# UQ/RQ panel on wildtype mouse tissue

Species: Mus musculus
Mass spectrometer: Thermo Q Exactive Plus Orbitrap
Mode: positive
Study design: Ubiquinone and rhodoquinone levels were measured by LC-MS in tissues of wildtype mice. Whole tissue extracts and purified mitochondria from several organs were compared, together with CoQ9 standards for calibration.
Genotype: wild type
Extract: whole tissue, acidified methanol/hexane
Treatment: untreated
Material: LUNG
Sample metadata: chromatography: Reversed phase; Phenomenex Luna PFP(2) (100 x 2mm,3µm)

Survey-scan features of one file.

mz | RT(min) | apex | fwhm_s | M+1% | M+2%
815.702 | 3.95 | 4.2e4 | 17 | 50 | -
760.587 | 3.97 | 1.7e5 | 20 | 47 | -
786.606 | 3.98 | 1.7e5 | 17 | - | -
734.573 | 3.98 | 7.7e4 | 20 | 55 | -
791.562 | 3.98 | 5.4e4 | 75 | - | -
788.628 | 3.99 | 1.2e5 | 15 | 45 | -
792.565 | 3.99 | 4.7e4 | 16 | - | -
762.501 | 4.00 | 3.1e5 | 8 | 49 | 20
834.604 | 4.00 | 1.9e5 | 17 | 57 | -
810.604 | 4.00 | 1.0e5 | 18 | 53 | -
787.603 | 4.01 | 8.2e4 | 17 | - | -
688.499 | 4.01 | 7.8e4 | 7 | - | -
605.550 | 4.01 | 5.2e4 | 23 | - | -
758.575 | 4.02 | 4.0e4 | 23 | 49 | -
812.515 | 4.05 | 4.0e5 | 7 | 53 | 17
720.487 | 4.05 | 7.5e4 | 6 | 48 | -
738.507 | 4.06 | 2.6e5 | 6 | 43 | 16
766.532 | 4.08 | 5.1e4 | 18 | 52 | -
628.197 | 4.09 | 5.6e5 | 2 | 57 | 44
788.511 | 4.09 | 2.6e5 | 6 | 51 | -
634.454 | 4.10 | 7.1e4 | 15 | - | -
752.512 | 4.10 | 3.9e4 | 10 | 43 | -
644.499 | 4.11 | 5.1e4 | 14 | - | -
600.472 | 4.11 | 4.4e4 | 29 | - | -
658.507 | 4.12 | 4.2e4 | 16 | 50 | -
610.625 | 4.13 | 5.9e4 | 16 | 42 | -
730.568 | 4.13 | 4.1e4 | 9 | 53 | -
716.552 | 4.14 | 5.2e4 | 23 | 43 | -
628.501 | 4.15 | 7.5e4 | 11 | - | -
672.526 | 4.15 | 7.4e4 | 17 | - | -
728.609 | 4.15 | 6.0e4 | 3 | - | -
744.584 | 4.16 | 4.1e4 | 17 | - | -
700.557 | 4.16 | 4.1e4 | 9 | - | -
751.574 | 4.17 | 4.5e4 | 2 | - | -
730.558 | 4.17 | 4.4e4 | 3 | - | -
693.547 | 4.17 | 4.2e4 | 12 | 49 | -
642.511 | 4.18 | 7.2e4 | 11 | - | -
722.508 | 4.18 | 6.9e4 | 17 | - | -
686.533 | 4.18 | 6.0e4 | 16 | - | -
736.544 | 4.18 | 4.9e4 | 14 | - | -
906.558 | 4.18 | 3.9e4 | 9 | - | -
619.456 | 4.19 | 5.8e4 | 11 | - | -
780.581 | 4.19 | 4.9e4 | 11 | 54 | -
612.506 | 4.19 | 4.8e4 | 12 | - | -
700.546 | 4.19 | 4.0e4 | 14 | - | -
723.046 | 4.19 | 3.9e4 | 12 | - | -
856.519 | 4.20 | 7.1e4 | 9 | 60 | 19
935.557 | 4.20 | 5.0e4 | 6 | - | -
635.494 | 4.20 | 4.5e4 | 4 | 70 | -
677.503 | 4.21 | 6.7e4 | 11 | 88 | -
702.215 | 4.23 | 6.5e5 | 2 | 68 | 58
632.396 | 4.23 | 2.2e5 | 2 | - | -
615.369 | 4.23 | 1.7e5 | 2 | - | -
706.522 | 4.23 | 8.0e4 | 10 | 65 | -
934.564 | 4.23 | 7.6e4 | 6 | - | -
648.482 | 4.23 | 7.3e4 | 12 | 61 | -
678.481 | 4.23 | 7.2e4 | 19 | - | -
735.551 | 4.23 | 7.1e4 | 12 | 84 | -
656.521 | 4.23 | 4.9e4 | 7 | - | -
780.600 | 4.23 | 4.8e4 | 3 | - | -
751.583 | 4.23 | 4.7e4 | 2 | - | -
605.483 | 4.23 | 4.4e4 | 2 | - | -
690.528 | 4.24 | 1.8e5 | 10 | 76 | -
662.008 | 4.24 | 1.4e5 | 10 | 49 | -
627.463 | 4.24 | 1.0e5 | 2 | - | -
603.451 | 4.24 | 9.3e4 | 12 | - | -
764.559 | 4.24 | 6.9e4 | 12 | 67 | -
603.966 | 4.24 | 6.6e4 | 12 | 27 | -
793.583 | 4.24 | 6.2e4 | 11 | 65 | -
607.392 | 4.24 | 6.1e4 | 3 | - | -
674.519 | 4.24 | 5.3e4 | 2 | 61 | -
650.542 | 4.24 | 5.2e4 | 4 | 49 | -
822.604 | 4.24 | 4.8e4 | 8 | 62 | -
702.541 | 4.24 | 4.3e4 | 9 | - | -
632.486 | 4.25 | 1.5e5 | 11 | 60 | -
688.527 | 4.25 | 4.0e4 | 10 | 57 | -
634.444 | 4.27 | 4.9e4 | 12 | - | -
709.491 | 4.27 | 4.6e4 | 5 | - | -
686.398 | 4.28 | 1.6e5 | 28 | - | -
661.510 | 4.28 | 1.5e5 | 11 | - | -
774.447 | 4.28 | 9.6e4 | 30 | - | -
962.631 | 4.28 | 8.6e4 | 4 | 71 | 27
687.392 | 4.28 | 6.6e4 | 15 | - | -
861.472 | 4.28 | 6.1e4 | 17 | - | -
818.458 | 4.28 | 5.7e4 | 17 | - | -
643.374 | 4.28 | 4.7e4 | 7 | - | -
709.501 | 4.28 | 4.6e4 | 27 | - | -
699.406 | 4.28 | 4.2e4 | 36 | - | -
675.430 | 4.28 | 4.2e4 | 2 | - | -
606.474 | 4.29 | 5.5e4 | 2 | 33 | -
633.495 | 4.29 | 4.9e4 | 6 | - | -
722.495 | 4.29 | 4.2e4 | 11 | - | -
835.573 | 4.29 | 4.0e4 | 8 | 78 | -
638.464 | 4.30 | 8.4e4 | 4 | 49 | -
719.550 | 4.33 | 1.8e5 | 10 | 78 | -
808.671 | 4.33 | 6.6e4 | 6 | 31 | -
830.653 | 4.33 | 4.1e4 | 6 | - | -
685.393 | 4.34 | 4.3e5 | 28 | - | -
748.568 | 4.34 | 1.7e5 | 9 | 73 | -
817.460 | 4.34 | 1.3e5 | 20 | - | -
